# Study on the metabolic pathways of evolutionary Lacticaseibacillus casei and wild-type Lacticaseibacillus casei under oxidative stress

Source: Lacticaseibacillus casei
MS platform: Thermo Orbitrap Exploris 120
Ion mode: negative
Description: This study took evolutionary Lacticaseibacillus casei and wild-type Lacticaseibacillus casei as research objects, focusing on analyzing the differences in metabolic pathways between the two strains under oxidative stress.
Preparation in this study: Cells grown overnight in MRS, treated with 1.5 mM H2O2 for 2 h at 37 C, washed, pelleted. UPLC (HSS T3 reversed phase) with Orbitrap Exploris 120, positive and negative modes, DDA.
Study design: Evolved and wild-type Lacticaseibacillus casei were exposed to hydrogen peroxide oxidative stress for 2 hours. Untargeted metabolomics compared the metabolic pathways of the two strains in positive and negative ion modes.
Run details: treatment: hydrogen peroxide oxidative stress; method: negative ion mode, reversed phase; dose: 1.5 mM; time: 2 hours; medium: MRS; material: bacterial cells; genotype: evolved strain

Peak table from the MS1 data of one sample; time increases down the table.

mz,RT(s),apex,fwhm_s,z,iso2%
388.173,205,7.4e5,2,-,-
774.391,205,6.9e5,2,1,-
419.208,205,5.0e5,2,-,-
447.189,205,4.9e5,6,1,-
137.025,205,4.6e5,2,-,-
890.238,205,4.6e5,5,2,-
188.093,205,2.0e6,2,-,-
413.168,205,8.0e5,5,1,-
702.332,205,8.0e5,2,1,-
473.226,205,7.8e5,4,-,-
479.215,205,6.9e5,2,-,-
514.216,205,6.2e5,3,-,-
389.146,205,5.8e5,3,-,-
565.263,205,5.5e5,3,1,-
656.326,205,5.2e5,5,-,-
334.178,205,5.2e5,2,-,-
548.200,205,5.1e5,2,-,-
608.342,205,3.1e6,2,1,-
298.094,205,2.4e6,4,1,-
665.364,205,2.4e6,2,1,-
854.428,205,2.1e6,3,1,14
690.311,205,2.0e6,2,1,9
441.200,205,1.8e6,3,1,-
243.172,205,1.7e6,3,1,-
811.422,205,1.3e6,2,-,-
178.051,205,1.1e6,4,-,-
962.455,205,1.0e6,3,2,-
272.104,205,9.3e5,2,-,-
741.379,205,9.2e5,2,1,-
202.072,205,7.8e5,3,-,-
413.204,205,7.3e5,2,-,-
318.146,205,7.2e5,3,-,-
794.843,205,6.6e5,2,2,-
642.311,205,6.3e5,7,-,-
324.157,205,5.8e5,3,-,-
808.390,205,5.6e5,3,2,-
387.225,205,5.1e5,5,-,-
377.194,205,4.7e5,2,-,-
527.284,205,2.8e6,3,1,-
568.262,205,1.1e6,2,-,-
893.439,205,1.0e6,2,1,-
630.301,205,5.3e5,2,-,-
79.314,205,5.1e5,2,-,-
544.281,205,4.8e5,2,-,-
405.177,205,4.6e5,2,-,-
490.195,206,3.4e6,2,1,-
655.343,206,2.5e6,2,1,-
449.205,206,5.8e5,3,-,-
555.279,206,5.7e5,4,-,-
459.211,206,5.4e5,3,-,-
300.136,206,4.4e5,2,-,-
425.204,206,3.2e6,2,1,-
779.881,206,2.7e6,4,2,-
328.224,206,1.8e6,3,1,-
648.314,206,9.4e5,2,1,25
405.225,206,5.5e5,3,-,-
843.338,206,5.3e5,2,-,-
369.178,206,2.0e6,3,1,-
633.272,206,1.2e6,2,1,-
760.335,206,1.1e6,2,1,-
664.296,206,7.3e5,3,1,-
342.120,206,6.5e5,3,-,-
944.451,206,6.3e5,2,1,-
667.288,206,5.9e5,2,1,-
542.229,206,5.3e5,2,-,-
338.136,206,4.8e5,2,-,-
312.157,207,2.5e6,2,1,-
698.338,207,1.1e6,2,-,-
401.241,207,9.5e5,2,-,-
314.115,207,7.8e5,2,-,-
403.162,207,6.8e5,2,-,-
230.104,207,6.5e5,3,-,-
721.389,207,6.4e5,2,1,-
553.263,207,5.9e5,3,-,-
468.247,207,5.6e5,2,-,-
459.246,207,5.5e5,4,-,-
800.891,207,5.2e5,3,1,-
301.140,207,5.1e5,2,-,-
467.215,207,4.6e5,2,-,-
421.137,207,4.5e5,2,-,-
330.110,207,6.7e5,2,1,-
348.133,207,5.9e5,2,-,-
383.194,207,4.7e5,7,-,-
261.125,207,2.3e6,3,-,-
819.438,207,1.8e6,2,1,10
427.184,207,1.7e6,2,1,-
429.236,207,1.1e6,4,1,19
173.093,207,8.8e5,2,-,-
555.315,207,5.9e5,7,-,-
929.441,207,4.9e5,2,1,-
699.363,207,4.9e5,2,1,-
954.462,207,4.6e5,2,2,-
649.788,207,2.8e6,2,2,-
440.252,207,1.3e6,3,1,-
190.087,207,1.1e6,3,-,-
454.267,207,1.1e6,4,1,-
724.318,207,9.9e5,2,1,-
172.077,207,8.2e5,3,-,-
638.282,207,7.8e5,3,1,-
350.172,207,7.7e5,3,-,-
478.242,207,5.2e5,4,-,-
910.420,207,4.5e5,4,-,-
770.407,208,2.3e6,3,1,8
215.104,208,1.8e6,2,-,-
280.119,208,1.4e6,3,1,-
480.283,208,9.1e5,2,1,-
646.256,208,7.6e5,3,1,-
659.309,208,6.7e5,2,1,-
686.367,208,6.7e5,2,1,36
525.232,208,6.2e5,3,-,-
389.183,208,4.9e5,2,-,-
519.267,208,4.7e5,4,-,-
243.099,208,4.6e5,5,-,-
606.764,208,4.5e5,3,2,-
247.073,208,4.5e5,3,-,-
259.130,208,3.0e6,2,1,-
397.246,208,3.0e6,3,1,-
541.300,208,1.9e6,4,1,-
754.412,208,1.4e6,2,1,-
399.189,208,1.1e6,3,1,-
518.262,208,6.2e5,3,-,-
427.256,208,5.7e5,3,-,-
564.232,208,5.6e5,5,-,-
585.267,208,4.8e5,2,1,52
501.257,208,1.0e6,4,-,-
302.151,208,6.8e5,2,-,-
334.118,208,6.3e5,4,-,-
910.916,208,5.6e5,3,2,-
511.289,209,3.5e6,2,1,5
525.305,209,1.2e6,2,1,-
197.093,209,1.0e6,2,-,-
736.319,209,4.7e5,2,-,-
715.279,209,2.9e6,2,1,12
691.343,209,1.8e6,2,1,-
243.172,209,1.3e6,2,1,-
479.215,209,9.3e5,2,1,-
588.746,209,8.3e5,2,2,-
413.241,209,5.8e5,4,-,-
300.099,209,1.8e6,2,1,-
567.279,209,1.8e6,2,1,-
275.104,209,1.5e6,2,1,-
202.072,209,1.4e6,3,-,-
126.002,209,9.9e5,2,-,-
882.357,209,6.6e5,2,1,-
645.275,209,6.6e5,2,-,-
633.290,209,6.0e5,2,1,-
225.041,209,5.8e5,2,-,-
485.189,209,4.7e5,2,-,-
406.235,209,4.7e5,2,-,-
305.070,209,3.1e6,2,1,-
169.992,209,2.4e6,2,-,-
207.030,209,2.3e6,2,1,-
772.381,209,1.2e6,2,2,-
844.434,209,8.1e5,3,1,-
483.246,210,3.6e6,2,1,-
277.096,210,1.4e6,2,-,-
342.167,210,1.3e6,2,-,-
197.130,210,6.6e5,2,-,-
358.177,210,6.5e5,3,-,-
279.093,210,4.7e5,2,-,-
634.256,210,2.2e6,4,1,12
736.391,210,5.9e5,3,-,-
642.348,210,5.7e5,2,-,-
771.396,210,4.5e5,2,-,-
721.317,210,3.2e6,3,1,12
304.104,210,1.5e6,6,-,-
356.099,210,1.5e6,2,1,-
173.093,210,1.3e6,2,-,-
229.120,210,1.1e6,4,1,-
130.087,210,1.1e6,2,-,-
915.423,210,9.8e5,2,1,21
508.241,210,6.5e5,3,-,-
447.225,210,4.6e5,4,-,-
439.221,211,1.4e6,2,1,-
542.248,211,9.6e5,2,1,-
300.136,211,8.3e5,4,-,-
427.220,211,7.4e5,3,-,-
770.359,211,6.6e5,2,-,-
482.299,211,6.1e5,2,1,-
491.179,211,5.4e5,3,-,-
858.401,211,3.3e6,3,1,15
320.162,211,1.9e6,2,1,-
328.224,211,1.7e6,3,1,-
565.263,211,7.8e5,2,1,-
492.258,211,6.7e5,3,-,-
535.240,211,4.9e5,2,-,-
326.172,211,3.2e6,2,1,-
674.316,211,1.9e6,3,1,-
362.149,211,1.1e6,2,1,28
75.820,211,8.5e5,2,-,-
448.231,211,6.0e5,3,-,-
406.139,211,5.9e5,2,-,-
334.177,211,5.4e5,2,-,-
705.395,211,4.8e5,3,1,-
892.455,211,2.5e6,2,2,-
178.051,211,1.5e6,2,-,-
385.246,211,5.8e5,2,-,-
362.136,211,5.2e5,3,-,-
469.231,211,5.2e5,2,-,-
287.125,212,7.4e5,9,-,-
462.246,212,4.8e5,4,-,-
723.369,212,4.4e5,2,1,-
315.120,212,2.5e6,4,1,-
357.214,212,1.8e6,4,1,-
573.289,212,8.5e5,2,1,-
70.370,212,5.4e5,4,-,-
584.213,212,4.7e5,2,-,-
358.198,212,2.3e6,5,1,-
652.368,212,8.9e5,4,-,-
378.167,212,8.6e5,2,1,21
415.199,212,8.2e5,3,1,-
340.224,212,7.7e5,3,-,-
392.183,212,6.1e5,5,-,-
366.180,212,5.1e5,2,-,-
233.057,212,4.7e5,3,-,-
477.197,212,4.7e5,2,-,-
626.352,212,2.5e6,2,1,6
371.230,212,1.1e6,5,1,-
404.147,212,8.6e5,2,1,-
83.709,212,5.7e5,2,-,-
449.204,212,5.2e5,5,-,-
464.225,212,4.5e5,4,-,-
657.326,213,3.1e6,3,1,10
441.236,213,1.7e6,3,1,-
589.238,213,1.2e6,2,2,-
202.975,213,9.6e5,3,-,-
673.342,213,6.9e5,2,1,-
696.347,213,6.2e5,3,2,-
751.437,213,6.1e5,2,1,-
421.209,213,4.9e5,3,-,-
884.457,213,2.3e6,3,2,-
344.219,213,1.3e6,5,1,-
277.156,213,9.7e5,2,-,-
577.264,213,9.1e5,2,1,32
452.215,213,6.3e5,4,1,-
572.331,213,5.0e5,2,-,-
197.130,213,1.6e6,2,-,-
304.115,213,1.2e6,3,-,-
556.337,213,8.5e5,1,1,-
756.334,213,7.6e5,2,1,-
342.240,213,7.6e5,2,-,-
350.185,213,6.0e5,5,-,-
542.320,214,1.1e6,2,1,-
390.131,214,1.1e6,3,1,-
819.372,214,1.1e6,3,1,25
598.216,214,9.9e5,3,1,-
602.307,214,8.0e5,2,1,-
188.093,214,6.8e5,2,-,-
580.299,214,6.3e5,2,-,-
273.088,214,6.3e5,2,-,-
165.019,214,3.6e6,10,-,-
470.262,214,2.7e6,4,1,-
431.230,214,2.7e6,2,1,-
766.375,214,2.6e6,2,2,-
400.209,214,1.9e6,2,1,-
562.252,214,9.3e5,2,1,-
667.403,214,7.9e5,1,1,-
242.117,214,7.4e5,3,-,-
336.170,214,5.6e5,3,-,-
614.341,214,5.4e5,2,1,-
275.104,214,5.0e5,2,-,-
535.241,214,4.7e5,2,1,-
491.120,214,4.7e5,2,-,-
567.315,214,4.7e5,6,1,-
332.125,214,2.0e6,4,-,-
473.226,214,1.6e6,3,1,23
391.198,214,8.1e5,3,1,-
737.349,214,6.2e5,4,1,-
231.078,214,5.4e5,2,-,-
468.283,214,4.5e5,2,-,-
908.475,214,4.4e5,1,-,-
372.214,214,3.6e6,3,1,-
293.115,214,2.3e6,2,1,-
227.013,214,2.2e6,2,1,-
91.004,214,1.6e6,70,-,-
229.156,214,1.2e6,2,-,-
559.217,214,6.7e5,2,-,-
651.299,214,5.3e5,2,1,-
435.225,214,5.0e5,2,-,-
243.135,215,1.3e6,3,1,-
74.039,215,1.0e6,2,-,-
537.269,215,6.4e5,2,-,-
751.365,215,2.2e6,2,1,-
645.290,215,1.5e6,3,1,-
356.183,215,1.4e6,5,1,-
684.386,215,1.3e6,2,1,-
525.305,215,1.1e6,2,1,-
480.283,215,8.1e5,2,1,-
667.835,215,8.0e5,2,1,-
376.151,215,4.7e5,2,-,-
491.215,215,3.6e6,2,1,-
249.088,215,1.3e6,2,-,-
771.369,215,1.2e6,3,1,-
819.427,215,6.6e5,3,1,-
230.067,215,5.7e5,2,-,-
842.406,215,4.4e5,2,1,37
621.290,216,1.9e6,2,1,27
417.215,216,1.1e6,3,1,-
409.209,216,8.2e5,4,-,-
631.320,216,7.6e5,2,1,-
650.251,216,7.5e5,3,1,-
527.192,216,7.0e5,2,-,-
157.051,216,4.5e5,2,-,-
440.215,216,4.5e5,4,-,-
461.168,216,3.4e6,4,1,4
519.267,216,4.6e5,3,-,-
478.231,216,1.7e6,2,1,-
372.178,216,5.2e5,3,-,-
836.432,216,3.2e6,3,1,17
488.252,216,1.4e6,2,-,-
715.283,216,7.8e5,3,1,-
484.242,216,5.5e5,3,-,-
525.249,217,1.6e6,2,1,36
581.295,217,1.5e6,3,1,-
153.019,217,5.7e5,2,-,-
514.289,217,5.0e5,2,-,-
391.210,217,2.9e6,2,1,-
603.279,217,8.8e5,2,1,-
186.114,217,8.2e5,3,-,-
342.240,217,3.3e6,3,1,-
736.390,217,3.1e6,3,1,10
378.217,217,1.6e6,3,1,37
362.209,217,8.8e5,2,1,-
565.121,217,8.6e5,3,1,-
250.072,217,8.6e5,3,1,-
482.214,217,7.1e5,2,1,-
346.141,217,5.7e5,3,1,-
708.395,217,4.7e5,2,1,-
665.316,218,2.2e6,2,1,37
423.225,218,1.3e6,2,1,-
194.046,218,9.0e5,2,-,-
263.104,218,6.1e5,3,-,-
602.211,218,5.8e5,2,1,-
454.231,218,5.6e5,4,-,-
492.258,218,5.6e5,3,-,-
592.242,218,5.4e5,2,2,-
826.327,218,5.3e5,3,1,-
675.346,218,1.9e6,2,1,-
236.057,218,1.1e6,3,1,-
512.237,218,6.6e5,3,1,-
427.256,218,5.6e5,3,-,-
640.332,218,4.5e5,3,-,-
338.089,218,1.5e6,3,1,-
317.172,218,1.0e6,2,-,-
257.151,218,7.5e5,2,-,-
913.488,218,7.4e5,3,1,-
556.263,218,5.3e5,6,1,-
269.115,218,4.9e5,2,-,-
227.104,218,9.9e5,2,-,-
615.316,218,9.7e5,2,1,-
364.188,218,9.5e5,4,-,-
566.752,218,8.3e5,2,2,-
561.278,218,8.1e5,4,-,-
560.273,218,6.6e5,3,-,-
527.226,218,5.6e5,2,1,-
571.289,218,4.8e5,2,-,-
471.283,219,7.2e5,3,1,-
883.449,219,4.9e5,3,2,-
174.077,219,2.5e6,2,1,-
601.300,219,1.8e6,2,1,-
625.322,219,1.7e6,2,1,31
618.279,219,1.1e6,2,1,-
112.986,219,1.1e6,23,-,-
755.397,219,8.9e5,2,1,-
164.072,219,8.7e5,3,-,-
244.083,219,8.6e5,3,-,-
406.199,219,6.0e5,8,-,-
641.298,219,5.7e5,2,1,-
526.326,219,5.7e5,2,1,-
522.330,219,5.6e5,3,1,-
535.110,219,5.1e5,3,-,-
656.298,219,2.5e6,2,2,-
207.078,219,1.4e6,2,1,-
519.211,219,8.2e5,2,1,-
348.193,219,6.5e5,5,-,-
294.099,219,4.7e5,3,-,-
635.354,219,4.7e5,2,-,-
482.299,219,4.6e5,3,-,-
586.288,219,4.5e5,4,-,-
709.344,220,3.2e6,2,1,32
334.178,220,2.6e6,4,1,-
212.093,220,1.9e6,2,1,-
202.109,220,1.8e6,2,1,-
551.284,220,1.5e6,3,1,-
957.515,220,1.3e6,3,1,15
411.262,220,6.3e5,3,1,-
629.331,220,6.0e5,2,-,-
316.167,220,5.0e5,2,-,-
657.327,220,2.1e6,3,1,10
225.113,220,1.9e6,2,1,-
397.246,220,1.5e6,3,-,-
311.081,220,1.4e6,2,-,-
551.216,220,1.2e6,2,1,-
828.401,220,8.5e5,2,1,-
723.333,220,5.0e5,3,1,-
390.167,220,1.1e6,3,-,-
616.246,220,3.7e6,4,1,8
392.183,220,2.5e6,3,1,-
192.067,220,9.1e5,2,-,-
597.290,220,8.0e5,4,-,-
